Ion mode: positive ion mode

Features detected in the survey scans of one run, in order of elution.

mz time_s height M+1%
169.974 1074 5.6e1 -
156.961 1075 6.0e1 -
100.507 1075 2.5e1 -
109.021 1075 1.8e1 -
110.517 1075 3.5e1 -
262.856 1075 3.3e1 -
363.779 1075 2.4e1 -
406.777 1075 2.0e1 -
130.001 1075 1.2e1 -
112.958 1076 6.4e1 -
287.883 1076 4.5e1 -
117.935 1076 2.8e1 -
152.992 1076 2.2e1 -
136.457 1076 1.8e1 -
171.989 1076 6.7e1 -
414.736 1076 5.8e1 -
144.978 1076 5.3e1 -
138.964 1076 1.5e1 -
455.757 1077 2.8e1 -
428.768 1077 1.2e1 -
350.859 1077 3.2e1 -
147.964 1078 6.6e1 -
210.917 1078 6.4e1 -
109.017 1078 1.3e1 -
144.928 1078 1.3e1 -
236.938 1078 3.4e1 -
185.910 1078 2.5e1 -
127.450 1078 1.7e1 -
124.950 1078 1.5e1 -
129.954 1078 1.4e1 -
195.911 1078 1.4e1 -
386.827 1079 5.9e1 -
185.957 1079 4.1e1 -
133.969 1079 2.8e1 -
134.471 1079 2.1e1 -
145.985 1079 1.2e1 -
414.740 1079 7.6e1 -
249.386 1079 2.8e1 -
443.759 1079 1.2e1 -
338.837 1080 6.0e1 -
607.635 1080 2.2e1 -
421.777 1080 1.7e1 -
455.751 1080 2.9e1 -
103.956 1080 1.4e1 -
223.908 1081 2.7e1 -
528.666 1081 1.3e1 -
112.956 1081 6.9e1 -
310.842 1081 6.2e1 -
305.860 1081 5.5e1 -
301.829 1081 1.5e1 -
605.650 1081 1.3e1 -
115.963 1082 4.2e1 -
127.960 1082 1.6e1 -
145.981 1082 1.3e1 -
114.964 1082 7.1e1 -
410.762 1082 3.3e1 -
309.837 1082 3.3e1 -
408.782 1082 2.8e1 -
110.518 1082 2.3e1 -
149.951 1083 3.6e1 -
144.977 1083 3.0e1 -
125.468 1083 2.4e1 -
144.932 1083 1.7e1 -
683.553 1083 1.4e1 -
129.949 1083 1.3e1 -
165.444 1084 5.5e1 19
173.947 1084 1.2e1 -
427.766 1084 1.2e1 -
363.785 1084 2.4e1 -
140.950 1084 1.6e1 -
503.757 1085 1.6e1 -
299.855 1085 1.5e1 -
103.952 1085 1.1e1 -
159.965 1085 7.5e1 -
142.961 1085 6.3e1 -
287.883 1085 5.7e1 -
275.884 1086 2.9e1 -
139.958 1087 6.1e1 -
263.859 1087 3.4e1 -
303.879 1087 3.0e1 -
244.861 1087 2.1e1 -
293.840 1088 5.4e1 -
223.906 1088 2.0e1 -
210.922 1088 1.9e1 -
291.849 1088 1.6e1 -
140.990 1088 1.5e1 -
234.941 1089 7.2e1 -
410.764 1089 2.6e1 -
117.934 1089 2.3e1 -
304.885 1089 2.0e1 -
182.979 1090 7.6e1 -
100.506 1090 2.0e1 -
151.953 1090 1.4e1 -
262.855 1090 1.2e1 -
303.871 1090 2.2e1 -
131.972 1091 2.7e1 -
131.928 1091 1.5e1 -
145.932 1091 4.2e1 -
309.841 1091 1.4e1 -
445.728 1091 1.1e1 -
305.872 1092 2.5e1 -
153.938 1092 1.6e1 -
263.862 1093 3.4e1 -
131.967 1093 1.8e1 -
410.772 1094 1.5e1 -
117.929 1094 2.4e1 -
210.920 1094 1.9e1 -
185.919 1094 1.2e1 -
139.959 1095 5.1e1 -
149.954 1095 1.7e1 -
244.859 1096 1.6e1 -
415.750 1096 1.5e1 -
111.965 1097 3.4e1 -
408.782 1097 2.9e1 -
139.963 1098 4.5e1 -
263.857 1098 2.4e1 -
363.784 1099 1.7e1 -
241.884 1099 1.7e1 -
145.928 1100 4.2e1 -
182.976 1100 4.4e1 -
398.747 1100 1.2e1 -
408.780 1101 2.2e1 -
159.963 1101 3.5e1 -
126.958 1101 1.5e1 -
112.957 1103 2.3e1 -
287.878 1103 2.0e1 -
154.988 1103 1.7e1 -
241.879 1104 2.2e1 -
275.886 1104 1.8e1 -
142.957 1104 4.4e1 -
146.941 1104 1.3e1 -
234.946 1105 2.1e1 -
258.881 1105 5.7e1 -
195.920 1105 1.3e1 -
118.942 1108 3.8e1 -
275.883 1108 1.4e1 -
159.967 1109 3.0e1 -
117.931 1109 3.0e1 -
135.943 1109 2.0e1 -
107.949 1109 1.3e1 -
111.017 1109 1.2e1 -
143.955 1110 4.3e1 -
338.839 1110 2.4e1 -
115.966 1110 1.6e1 -
100.926 1110 1.3e1 -
145.930 1111 4.4e1 -
118.939 1111 3.4e1 -
263.859 1111 2.0e1 -
128.951 1112 6.0e1 -
310.845 1112 1.8e1 -
293.846 1114 1.2e1 -
128.948 1115 5.9e1 -
414.741 1115 2.0e1 -
146.934 1115 1.9e1 -
140.990 1115 1.2e1 -
118.940 1116 4.8e1 -
145.933 1117 4.2e1 -
135.945 1117 3.0e1 -
193.920 1117 2.7e1 -
100.930 1117 2.1e1 -
338.835 1117 1.5e1 -
139.959 1119 2.8e1 -
100.926 1120 1.7e1 -
143.959 1122 3.9e1 -
117.933 1122 3.5e1 -
159.964 1124 2.3e1 -
107.946 1124 1.5e1 -
112.957 1125 1.3e1 -
146.941 1125 1.8e1 -
135.940 1126 2.5e1 -
414.750 1126 1.5e1 -
130.965 1126 4.8e1 -
111.969 1127 1.2e1 -
246.856 1127 1.2e1 -
145.926 1129 3.3e1 -
159.960 1129 1.5e1 -
128.951 1129 5.7e1 -
186.951 1129 2.7e1 -
117.935 1130 3.5e1 -
107.946 1130 1.2e1 -
159.965 1131 2.0e1 -
246.852 1132 1.6e1 -
146.934 1134 2.1e1 -
135.942 1136 2.7e1 -
258.881 1136 2.8e1 -
263.859 1137 1.6e1 -
163.941 1139 1.6e1 -
193.917 1140 2.1e1 -
163.931 1140 1.3e1 -
186.953 1141 3.2e1 -
145.929 1141 4.7e1 -
135.940 1143 2.8e1 -
182.965 1143 1.3e1 -
146.936 1144 2.2e1 -
258.886 1145 2.2e1 -
107.951 1145 2.1e1 -
112.955 1145 1.3e1 -
146.930 1146 1.6e1 -
186.953 1147 3.2e1 -
159.962 1147 1.3e1 -
130.961 1150 3.4e1 -
142.961 1152 1.8e1 -
143.955 1152 2.6e1 -
130.965 1153 3.8e1 -
114.970 1154 1.3e1 -
158.956 1155 7.0e1 -
193.914 1157 1.3e1 -
139.953 1157 1.3e1 -
258.886 1159 1.7e1 -
117.935 1160 4.3e1 -
135.944 1161 2.9e1 -
186.953 1162 3.6e1 -
143.956 1162 3.4e1 -
145.930 1163 4.5e1 -
143.960 1163 2.5e1 -
258.877 1163 1.8e1 -
146.937 1164 1.5e1 -
163.941 1164 1.3e1 -
